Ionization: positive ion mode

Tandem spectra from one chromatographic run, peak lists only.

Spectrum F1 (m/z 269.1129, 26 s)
x <- c(60.0448, 70.0654, 72.0810, 81.0336, 84.0808, 85.0285, 86.0965, 110.0714, 114.0551, 116.0709, 120.0809, 136.0621, 136.0761, 137.0462, 148.0760, 152.0570, 156.0769, 165.0549, 182.0814, 197.0925, 211.1080, 212.1107, 223.1075, 250.1073, 252.1229, 253.1184, 253.1547, 269.1115)
intensity <- c(71, 43, 24, 17, 38, 19, 22, 38, 17, 22, 23, 13, 50, 21, 15, 24, 20, 55, 100, 20, 85, 15, 44, 13, 20, 32, 30, 82)

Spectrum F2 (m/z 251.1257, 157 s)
x <- c(59.0496, 81.0699, 85.0648, 91.8891, 97.1013, 105.8937, 107.0492, 107.0856, 109.0651, 113.0598, 120.0810, 125.0963, 126.9840, 131.0854, 133.1014, 141.1657, 145.1011, 160.8900, 173.0597, 175.1116, 206.1175, 217.1435, 223.0275, 233.1173, 234.1491, 240.9786, 249.2180, 251.1258)
intensity <- c(8, 8, 10, 15, 8, 7, 8, 7, 8, 9, 18, 12, 6, 7, 12, 7, 11, 6, 9, 10, 7, 15, 10, 10, 16, 7, 7, 100)

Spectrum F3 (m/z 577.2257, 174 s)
x <- c(61.0240, 63.9019, 70.0654, 86.0964, 91.8878, 117.0703, 120.0809, 151.0387, 196.0419, 426.1204, 577.2258)
intensity <- c(5, 5, 18, 10, 15, 7, 12, 8, 6, 6, 100)

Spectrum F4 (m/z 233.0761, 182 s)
x <- c(72.0810, 88.0216, 91.0542, 93.0698, 97.0648, 97.0837, 99.0442, 99.0804, 101.0598, 105.0700, 123.0806, 133.1014, 136.0394, 151.1121, 152.9083, 155.0020, 157.0860, 181.0862, 197.1178, 215.0672, 233.0760)
intensity <- c(4, 4, 4, 4, 8, 4, 5, 9, 10, 5, 5, 5, 3, 4, 3, 3, 6, 3, 4, 4, 100)

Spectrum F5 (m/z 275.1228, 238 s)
x <- c(51.9186, 52.8940, 54.0698, 69.9814, 95.0855, 97.0649, 121.1014, 123.0806, 135.9823, 151.0348, 157.0494, 193.8710, 205.9686, 231.1442, 275.1229)
intensity <- c(4, 4, 5, 5, 11, 7, 7, 7, 5, 5, 12, 6, 5, 5, 100)

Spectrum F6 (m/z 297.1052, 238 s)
x <- c(51.0297, 53.9035, 53.9676, 67.0546, 69.0701, 78.8745, 81.0700, 86.0964, 87.0441, 90.9766, 95.0857, 109.1013, 111.0438, 112.0760, 123.0805, 123.1169, 136.0925, 137.0959, 149.0596, 157.0649, 213.0560, 270.1492, 291.7270, 297.1048)
intensity <- c(6, 6, 7, 9, 9, 7, 10, 11, 11, 9, 10, 9, 8, 11, 14, 9, 8, 8, 9, 8, 8, 14, 8, 100)

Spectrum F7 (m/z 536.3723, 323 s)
x <- c(65.0140, 89.0597, 91.0641, 96.8828, 104.9820, 128.9538, 163.0899, 172.7916, 279.1678, 299.0862, 348.6989, 397.2188, 451.9269, 495.3450, 496.3495)
intensity <- c(5, 9, 6, 6, 6, 13, 9, 7, 6, 7, 7, 6, 7, 100, 45)

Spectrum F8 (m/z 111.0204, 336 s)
x <- c(77.9990, 87.0041, 88.0043, 89.0020, 96.0094, 97.0096, 98.0073)
intensity <- c(15, 100, 38, 15, 9, 14, 6)

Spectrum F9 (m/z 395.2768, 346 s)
x <- c(57.0703, 71.0858, 85.1014, 89.0598, 171.0730, 186.8340, 227.2012, 336.8442, 345.4101, 395.2769)
intensity <- c(11, 6, 7, 16, 6, 4, 7, 5, 5, 100)

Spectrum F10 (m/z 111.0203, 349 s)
x <- c(72.9373, 77.9990, 87.0041, 88.0043, 89.0020, 96.0093, 97.0096, 98.0073)
intensity <- c(4, 14, 100, 59, 25, 7, 22, 10)

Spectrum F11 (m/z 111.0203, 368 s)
x <- c(69.0702, 77.9989, 87.0041, 88.0043, 89.0020, 96.0094, 97.0096, 98.0074)
intensity <- c(5, 16, 100, 71, 29, 11, 38, 17)

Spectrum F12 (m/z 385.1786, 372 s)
x <- c(90.9767, 93.0318, 101.0115, 110.0601, 123.0418, 136.8954, 224.0726, 233.2398, 235.9398, 274.0541, 385.1783)
intensity <- c(13, 5, 6, 5, 7, 5, 7, 6, 6, 6, 100)

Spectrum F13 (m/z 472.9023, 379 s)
x <- c(64.9778, 90.9767, 95.0857, 95.9458, 97.9168, 104.9466, 107.1341, 117.8872, 180.9799, 200.9525, 459.5265)
intensity <- c(100, 20, 4, 4, 4, 5, 4, 5, 5, 65, 5)

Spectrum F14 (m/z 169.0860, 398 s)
x <- c(69.0339, 71.9353, 79.0546, 81.0702, 83.0492, 85.0287, 87.0950, 89.0600, 89.0711, 91.8881, 99.0555, 99.0805, 100.1123, 109.0650, 111.0442, 111.0808, 111.0919, 123.0806, 127.0756, 146.0303, 151.0757, 169.0858)
intensity <- c(10, 6, 7, 31, 8, 8, 7, 10, 12, 12, 8, 9, 19, 100, 77, 15, 19, 48, 48, 11, 22, 52)

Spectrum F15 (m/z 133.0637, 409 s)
x <- c(72.0811, 79.9968, 86.0966, 89.0020, 90.0007, 91.0006, 92.0369, 93.0446, 98.0073, 99.0059, 100.0059, 101.0118, 117.9596, 133.0637)
intensity <- c(4, 5, 15, 100, 17, 5, 4, 4, 48, 6, 4, 5, 27, 19)

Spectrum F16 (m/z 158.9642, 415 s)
x <- c(90.9767, 102.0915, 112.1122)
intensity <- c(100, 6, 4)

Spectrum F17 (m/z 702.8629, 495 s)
x <- c(90.9766, 158.9641, 226.9514, 227.9550, 294.9388, 362.9264)
intensity <- c(48, 53, 100, 5, 4, 14)

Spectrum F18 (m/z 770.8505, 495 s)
x <- c(90.9766, 158.9641, 226.9514, 362.9262)
intensity <- c(53, 60, 100, 11)

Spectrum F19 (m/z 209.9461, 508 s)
x <- c(64.0161, 80.9480, 84.9598, 85.9631, 86.9558, 86.9639, 87.0441, 88.9526, 102.9703, 103.9736, 105.0336, 117.9597, 118.0350, 125.9863, 126.9899, 127.9824, 128.0194, 143.9968, 145.0003, 146.0300, 147.0256, 147.0309, 147.9902, 149.0600, 151.1118, 164.0406)
intensity <- c(10, 19, 100, 15, 17, 8, 5, 16, 12, 4, 9, 11, 7, 9, 10, 5, 7, 14, 12, 51, 4, 8, 6, 19, 4, 5)

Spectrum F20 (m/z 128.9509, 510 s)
x <- c(77.9989, 84.0445, 86.0064, 87.0041, 96.0093, 111.9684, 113.9638)
intensity <- c(18, 4, 7, 100, 7, 4, 63)

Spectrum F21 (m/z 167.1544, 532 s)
x <- c(84.9598, 102.9703, 120.9809, 125.9865, 143.9970, 167.1543)
intensity <- c(100, 13, 4, 4, 6, 11)
